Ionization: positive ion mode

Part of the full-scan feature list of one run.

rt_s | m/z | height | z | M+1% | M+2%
930 | 136.023 | 1.8e1 | - | - | -
930 | 465.253 | 1.8e1 | - | - | -
930 | 100.960 | 1.8e1 | - | - | -
930 | 734.729 | 1.7e1 | - | - | -
930 | 101.965 | 1.4e1 | - | - | -
931 | 648.647 | 6.9e1 | - | - | -
931 | 539.543 | 4.8e1 | - | - | -
931 | 528.546 | 3.0e1 | - | - | -
931 | 117.961 | 2.1e1 | - | - | -
931 | 505.451 | 1.5e1 | - | - | -
931 | 529.241 | 1.5e1 | - | - | -
931 | 440.422 | 1.4e1 | - | - | -
931 | 756.703 | 1.4e1 | - | - | -
932 | 537.524 | 4.8e1 | - | - | -
932 | 101.508 | 3.4e1 | - | - | -
932 | 500.517 | 2.8e1 | - | - | -
932 | 102.088 | 1.5e1 | - | - | -
932 | 113.967 | 1.2e1 | - | - | -
932 | 610.621 | 7.1e1 | - | - | -
932 | 570.601 | 3.8e1 | - | - | -
932 | 142.993 | 3.2e1 | - | - | -
932 | 457.336 | 2.7e1 | - | - | -
932 | 730.717 | 2.2e1 | - | - | -
933 | 593.574 | 5.1e1 | - | - | -
933 | 614.567 | 4.8e1 | - | - | -
933 | 484.486 | 4.4e1 | 1 | 51 | -
933 | 649.640 | 3.9e1 | - | - | -
933 | 483.473 | 2.0e1 | - | - | -
933 | 506.243 | 1.5e1 | - | - | -
933 | 620.605 | 7.2e1 | - | - | -
933 | 674.660 | 5.4e1 | - | - | -
933 | 658.637 | 5.2e1 | - | - | -
933 | 480.457 | 4.3e1 | - | - | -
933 | 617.573 | 4.3e1 | - | - | -
933 | 103.956 | 2.5e1 | - | - | -
933 | 158.970 | 2.1e1 | - | - | -
933 | 454.436 | 1.9e1 | - | - | -
933 | 713.694 | 1.5e1 | - | - | -
934 | 596.613 | 6.9e1 | - | - | -
934 | 628.573 | 5.5e1 | - | - | -
934 | 642.599 | 3.7e1 | - | - | -
934 | 670.630 | 3.6e1 | - | - | -
934 | 447.242 | 1.4e1 | - | - | -
934 | 621.617 | 4.8e1 | - | - | -
934 | 679.685 | 1.9e1 | - | - | -
934 | 385.295 | 1.1e1 | - | - | -
935 | 704.702 | 4.0e1 | - | - | -
935 | 656.617 | 3.9e1 | - | - | -
935 | 514.521 | 3.8e1 | - | - | -
935 | 645.618 | 3.7e1 | - | - | -
935 | 686.647 | 3.7e1 | - | - | -
935 | 570.586 | 3.0e1 | - | - | -
935 | 530.484 | 2.2e1 | - | - | -
935 | 541.556 | 5.2e1 | - | - | -
935 | 226.954 | 4.2e1 | - | - | -
935 | 555.573 | 4.0e1 | - | - | -
935 | 583.602 | 3.8e1 | - | - | -
935 | 675.647 | 3.5e1 | - | - | -
935 | 598.522 | 3.5e1 | - | - | -
935 | 413.268 | 2.8e1 | - | - | -
935 | 457.321 | 2.5e1 | - | - | -
935 | 598.632 | 2.5e1 | - | - | -
935 | 533.492 | 2.2e1 | - | - | -
935 | 575.393 | 1.0e1 | - | - | -
936 | 643.584 | 3.1e1 | - | - | -
936 | 101.008 | 2.9e1 | - | - | -
936 | 695.711 | 1.7e1 | - | - | -
936 | 754.695 | 1.6e1 | - | - | -
936 | 740.716 | 1.6e1 | - | - | -
936 | 546.502 | 6.0e1 | - | - | -
936 | 586.540 | 5.1e1 | - | - | -
936 | 561.523 | 3.5e1 | - | - | -
936 | 665.687 | 3.3e1 | - | - | -
936 | 714.695 | 2.6e1 | - | - | -
936 | 659.633 | 2.5e1 | - | - | -
936 | 734.749 | 1.7e1 | - | - | -
937 | 520.490 | 6.5e1 | - | - | -
937 | 567.563 | 6.1e1 | - | - | -
937 | 631.601 | 3.8e1 | - | - | -
937 | 528.546 | 3.8e1 | - | - | -
937 | 497.492 | 2.6e1 | - | - | -
937 | 110.020 | 1.6e1 | - | - | -
937 | 467.447 | 1.2e1 | - | - | -
937 | 572.518 | 5.0e1 | - | - | -
937 | 702.697 | 4.1e1 | 1 | 50 | -
937 | 684.647 | 3.7e1 | - | - | -
937 | 511.509 | 3.3e1 | - | - | -
937 | 744.728 | 1.7e1 | - | - | -
937 | 681.599 | 1.4e1 | - | - | -
937 | 701.664 | 1.4e1 | - | - | -
938 | 539.538 | 5.2e1 | - | - | -
938 | 506.471 | 4.8e1 | - | - | -
938 | 492.455 | 4.2e1 | - | - | -
938 | 651.671 | 3.8e1 | - | - | -
938 | 716.697 | 2.7e1 | - | - | -
938 | 456.447 | 2.0e1 | - | - | -
938 | 101.011 | 1.8e1 | - | - | -
938 | 632.608 | 6.9e1 | - | - | -
938 | 591.560 | 5.8e1 | - | - | -
938 | 595.588 | 5.5e1 | - | - | -
938 | 532.492 | 4.8e1 | - | - | -
938 | 692.719 | 3.0e1 | - | - | -
938 | 165.992 | 2.8e1 | - | - | -
938 | 500.511 | 2.5e1 | - | - | -
938 | 103.959 | 2.1e1 | - | - | -
939 | 616.577 | 7.0e1 | - | - | -
939 | 512.518 | 6.9e1 | 1 | 48 | -
939 | 664.668 | 5.5e1 | - | - | -
939 | 678.678 | 4.9e1 | - | - | -
939 | 628.585 | 4.9e1 | - | - | -
939 | 558.508 | 4.2e1 | - | - | -
939 | 468.457 | 3.4e1 | - | - | -
939 | 499.507 | 3.1e1 | - | - | -
939 | 466.437 | 3.0e1 | - | - | -
939 | 114.009 | 1.6e1 | - | - | -
939 | 136.017 | 1.5e1 | - | - | -
939 | 162.910 | 1.1e1 | - | - | -
939 | 614.574 | 5.5e1 | - | - | -
939 | 658.631 | 5.3e1 | - | - | -
939 | 633.624 | 5.1e1 | - | - | -
939 | 663.647 | 4.1e1 | - | - | -
939 | 518.471 | 3.6e1 | - | - | -
939 | 146.980 | 3.5e1 | - | - | -
939 | 673.642 | 2.9e1 | - | - | -
939 | 422.305 | 1.8e1 | - | - | -
939 | 501.527 | 1.5e1 | - | - | -
939 | 140.957 | 1.4e1 | - | - | -
940 | 579.564 | 7.0e1 | - | - | -
940 | 581.587 | 5.9e1 | - | - | -
940 | 649.648 | 4.4e1 | - | - | -
940 | 647.644 | 3.7e1 | - | - | -
940 | 569.587 | 3.7e1 | - | - | -
940 | 601.551 | 3.5e1 | - | - | -
940 | 700.669 | 2.9e1 | - | - | -
940 | 724.664 | 2.5e1 | - | - | -
940 | 114.015 | 2.3e1 | - | - | -
940 | 732.730 | 2.3e1 | - | - | -
940 | 539.529 | 6.7e1 | - | - | -
940 | 223.991 | 4.5e1 | - | - | -
940 | 556.573 | 4.1e1 | - | - | -
940 | 559.495 | 2.2e1 | - | - | -
940 | 186.147 | 1.5e1 | - | - | -
940 | 465.251 | 1.3e1 | - | - | -
941 | 498.502 | 6.3e1 | - | - | -
941 | 676.670 | 5.6e1 | - | - | -
941 | 617.585 | 4.8e1 | - | - | -
941 | 686.660 | 4.7e1 | - | - | -
941 | 689.671 | 3.0e1 | - | - | -
941 | 701.682 | 2.6e1 | - | - | -
941 | 533.490 | 2.5e1 | - | - | -
941 | 519.479 | 2.2e1 | - | - | -
941 | 443.340 | 2.2e1 | - | - | -
941 | 464.423 | 1.4e1 | - | - | -
941 | 630.597 | 6.5e1 | - | - | -
941 | 551.537 | 6.5e1 | - | - | -
941 | 484.499 | 4.1e1 | - | - | -
941 | 712.660 | 3.1e1 | - | - | -
941 | 385.350 | 2.7e1 | - | - | -
942 | 565.548 | 6.4e1 | - | - | -
942 | 339.346 | 6.3e1 | - | - | -
942 | 666.671 | 5.3e1 | - | - | -
942 | 506.468 | 4.7e1 | - | - | -
942 | 623.640 | 4.2e1 | - | - | -
942 | 494.814 | 1.4e1 | - | - | -
942 | 646.628 | 7.2e1 | - | - | -
942 | 623.620 | 4.7e1 | - | - | -
942 | 532.486 | 4.5e1 | - | - | -
942 | 514.517 | 3.2e1 | - | - | -
942 | 504.449 | 3.2e1 | 1 | 45 | -
942 | 223.986 | 3.1e1 | - | - | -
943 | 560.518 | 7.3e1 | - | - | -
943 | 553.553 | 6.2e1 | - | - | -
943 | 186.984 | 4.8e1 | - | - | -
943 | 661.638 | 3.4e1 | - | - | -
943 | 495.467 | 3.1e1 | - | - | -
943 | 458.471 | 1.8e1 | - | - | -
943 | 520.483 | 6.3e1 | - | - | -
943 | 551.528 | 6.2e1 | - | - | -
943 | 586.539 | 5.6e1 | - | - | -
943 | 563.528 | 5.2e1 | - | - | -
943 | 688.670 | 4.9e1 | - | - | -
943 | 145.956 | 4.2e1 | - | - | -
943 | 547.509 | 3.4e1 | - | - | -
943 | 718.715 | 3.2e1 | - | - | -
943 | 659.626 | 3.1e1 | - | - | -
943 | 685.643 | 2.6e1 | - | - | -
943 | 102.090 | 2.0e1 | - | - | -
943 | 301.145 | 1.2e1 | - | - | -
944 | 644.604 | 6.7e1 | - | - | -
944 | 542.562 | 4.0e1 | - | - | -
944 | 625.630 | 3.8e1 | - | - | -
944 | 730.701 | 2.4e1 | - | - | -
944 | 430.920 | 1.6e1 | - | - | -
944 | 506.250 | 1.3e1 | - | - | -
944 | 147.945 | 1.3e1 | - | - | -
944 | 581.572 | 5.6e1 | - | - | -
944 | 626.578 | 5.4e1 | - | - | -
944 | 507.273 | 4.2e1 | - | - | -
944 | 504.462 | 3.0e1 | - | - | -
944 | 728.698 | 2.3e1 | - | - | -
